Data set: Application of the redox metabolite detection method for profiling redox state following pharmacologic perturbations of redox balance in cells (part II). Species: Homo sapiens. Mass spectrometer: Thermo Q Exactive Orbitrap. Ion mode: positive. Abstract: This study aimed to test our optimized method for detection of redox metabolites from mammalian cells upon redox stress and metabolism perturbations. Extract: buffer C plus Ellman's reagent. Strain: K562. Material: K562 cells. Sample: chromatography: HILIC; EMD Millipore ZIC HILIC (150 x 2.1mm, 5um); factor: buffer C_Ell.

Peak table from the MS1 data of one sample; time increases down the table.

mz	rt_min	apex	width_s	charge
495.379	2.10	3.8e5	9	-
167.154	2.10	3.6e5	54	-
682.846	2.10	2.8e5	9	-
812.670	2.10	2.8e5	11	-
795.606	2.10	2.6e5	15	-
116.107	2.10	2.2e5	52	-
141.138	2.10	2.1e5	54	-
798.597	2.10	2.0e5	19	-
692.520	2.10	2.0e5	13	-
183.101	2.14	1.2e6	9	-
852.575	2.14	4.0e5	19	-
459.067	2.14	3.0e5	9	-
212.212	2.14	1.6e5	50	-
245.128	2.18	7.7e5	11	-
315.263	2.18	4.7e5	9	-
867.563	2.18	2.3e5	19	-
619.162	2.18	2.2e5	17	-
122.096	2.18	2.2e5	50	-
351.100	2.18	2.1e5	11	-
796.616	2.18	2.0e5	13	-
848.621	2.18	1.2e5	24	-
121.068	2.21	1.2e6	6	-
265.164	2.21	1.0e6	9	-
222.031	2.21	7.3e5	6	-
197.128	2.21	5.8e5	11	-
516.008	2.21	5.6e5	9	-
604.789	2.21	4.5e5	11	-
380.255	2.21	4.5e5	15	-
219.112	2.21	3.9e5	9	-
236.139	2.21	3.8e5	9	-
866.624	2.21	3.4e5	19	-
536.165	2.21	2.4e5	52	-
862.275	2.21	1.8e5	11	-
171.138	2.21	1.5e5	52	-
550.162	2.25	8.9e5	6	-
601.268	2.25	6.0e5	6	1
196.097	2.25	4.9e5	9	-
374.170	2.25	3.7e5	9	-
202.086	2.25	3.7e5	11	-
419.228	2.25	2.1e5	9	-
624.470	2.25	1.7e5	9	-
142.122	2.25	1.6e5	24	-
271.165	2.25	1.6e5	11	-
161.096	2.25	1.5e5	43	-
137.060	2.25	1.3e5	9	-
163.075	2.25	1.2e5	11	-
184.060	2.28	1.2e6	11	-
454.109	2.28	6.7e5	13	-
238.107	2.28	2.7e5	9	-
194.084	2.28	2.4e5	24	-
186.112	2.28	1.4e5	22	-
136.076	2.28	1.4e5	11	-
205.086	2.28	9.3e4	37	-
308.206	2.30	1.1e5	29	-
105.037	2.32	2.8e5	13	-
268.165	2.32	1.7e5	11	-
195.113	2.32	1.7e5	13	-
274.201	2.32	1.5e5	17	-
272.112	2.32	1.1e5	9	-
145.076	2.32	1.1e5	9	-
328.011	2.32	1.0e5	37	-
369.351	2.32	8.7e4	15	-
212.149	2.36	7.8e5	15	-
184.181	2.36	4.9e5	110	-
177.112	2.36	3.6e5	15	-
296.135	2.36	2.9e5	15	-
133.086	2.36	2.0e5	15	-
245.953	2.36	1.9e5	9	-
183.149	2.36	1.2e5	32	-
725.556	2.36	1.2e5	26	-
186.196	2.36	1.2e5	35	-
174.112	2.36	1.0e5	9	-
308.069	2.36	1.0e5	21	-
462.146	2.36	9.6e4	9	-
158.117	2.39	2.4e5	30	-
227.175	2.39	1.7e5	28	-
144.138	2.39	1.1e5	37	-
211.200	2.39	9.5e4	9	-
304.247	2.39	6.6e4	11	-
364.136	2.39	5.7e4	9	-
114.091	2.43	1.2e6	17	-
204.123	2.43	3.6e5	19	-
798.538	2.43	2.2e5	28	-
144.048	2.43	2.2e5	11	-
139.086	2.43	1.2e5	9	-
169.133	2.43	1.1e5	15	-
465.376	2.43	7.9e4	13	-
119.089	2.43	7.3e4	9	-
127.039	2.46	1.0e6	11	-
267.144	2.46	2.8e5	17	-
158.154	2.46	2.7e5	56	-
136.021	2.46	1.4e5	24	-
214.107	2.46	1.3e5	17	-
238.227	2.46	1.1e5	26	-
178.086	2.46	9.7e4	15	-
195.102	2.46	8.8e4	13	-
302.305	2.46	8.2e4	9	-
84.509	2.50	8.1e5	26	-
197.081	2.50	5.2e5	11	-
125.107	2.50	2.3e5	11	-
74.098	2.50	2.0e5	15	-
182.165	2.50	1.8e5	37	-
167.081	2.50	1.7e5	13	-
333.334	2.50	1.1e5	37	-
532.439	2.50	1.1e5	37	-
172.097	2.50	1.1e5	15	-
459.415	2.50	1.0e5	17	-
488.357	2.50	9.6e4	24	-
684.201	2.50	7.7e4	17	-
725.528	2.50	7.5e4	11	-
488.300	2.50	7.5e4	13	-
730.571	2.50	6.7e4	9	-
177.127	2.54	1.6e5	52	-
682.512	2.54	1.1e5	17	-
513.356	2.54	1.0e5	17	-
208.097	2.57	1.3e5	19	-
138.091	2.57	9.1e4	9	-
125.071	2.61	3.1e5	15	-
240.142	2.61	2.6e5	24	-
163.133	2.61	1.9e5	48	-
188.128	2.61	1.9e5	24	-
146.980	2.61	1.6e5	50	-
568.991	2.61	1.2e5	17	-
610.183	2.61	1.2e5	39	-
402.357	2.61	1.1e5	30	-
620.435	2.61	1.0e5	30	-
119.090	2.61	8.8e4	13	-
437.046	2.61	8.3e4	13	-
147.092	2.61	8.2e4	35	-
927.187	2.61	7.2e4	15	-
93.037	2.64	1.1e6	9	-
532.384	2.64	1.2e5	32	-
623.801	2.64	1.2e5	9	-
721.207	2.64	1.1e5	17	-
325.005	2.64	7.4e4	9	-
364.136	2.64	7.2e4	13	-
196.154	2.68	1.0e6	13	-
89.060	2.68	6.6e5	13	-
260.185	2.68	5.4e5	22	-
229.154	2.68	2.8e5	39	-
133.086	2.68	2.4e5	11	-
146.165	2.68	2.1e5	41	-
76.039	2.68	2.0e5	17	-
91.054	2.68	1.8e5	22	-
191.164	2.68	1.3e5	45	-
100.076	2.68	1.3e5	39	-
368.163	2.68	1.1e5	13	-
74.094	2.68	1.0e5	11	-
165.048	2.68	1.0e5	9	-
211.200	2.68	9.0e4	9	-
749.584	2.68	6.3e4	15	-
158.137	2.68	6.0e4	11	-
400.243	2.68	5.9e4	9	-
515.169	2.72	6.1e5	39	1
170.045	2.72	2.7e5	15	-
188.055	2.72	1.4e5	19	-
251.123	2.72	1.4e5	17	-
252.180	2.72	1.3e5	26	-
207.123	2.72	9.7e4	17	-
238.045	2.72	9.4e4	13	-
158.165	2.72	8.7e4	32	-
482.404	2.72	7.7e4	15	-
219.195	2.72	7.5e4	24	-
238.199	2.72	6.0e4	13	-
431.036	2.75	4.1e5	28	1
211.107	2.75	3.5e5	11	-
206.138	2.75	1.6e5	13	-
509.184	2.75	1.4e5	13	-
761.991	2.75	8.3e4	13	-
344.227	2.75	7.7e4	15	-
139.050	2.75	7.4e4	9	-
74.523	2.75	6.3e4	9	-
242.284	2.75	6.0e4	9	-
284.206	2.75	5.3e4	9	-
145.170	2.79	1.8e5	50	-
74.099	2.79	1.8e5	13	-
280.175	2.79	1.5e5	26	-
222.079	2.79	1.5e5	15	-
217.107	2.79	1.3e5	24	-
206.084	2.79	1.0e5	17	-
74.060	2.79	8.8e4	22	-
794.536	2.79	8.6e4	11	-
708.510	2.79	7.5e4	9	-
245.095	2.82	9.2e5	19	1
175.119	2.82	5.5e5	15	-
290.153	2.82	3.3e5	15	-
296.098	2.82	3.0e5	15	-
181.097	2.82	2.6e5	13	-
86.060	2.82	2.3e5	11	-
169.097	2.82	2.0e5	26	-
339.344	2.82	1.8e5	39	-
181.108	2.82	1.3e5	13	-
130.061	2.82	1.1e5	11	-
179.106	2.82	1.0e5	37	-
137.071	2.82	1.0e5	9	-
438.378	2.82	9.4e4	28	-
159.117	2.82	7.8e4	11	-
97.991	2.82	6.3e4	9	-
244.263	2.86	1.4e5	17	-
130.050	2.86	1.3e5	39	-
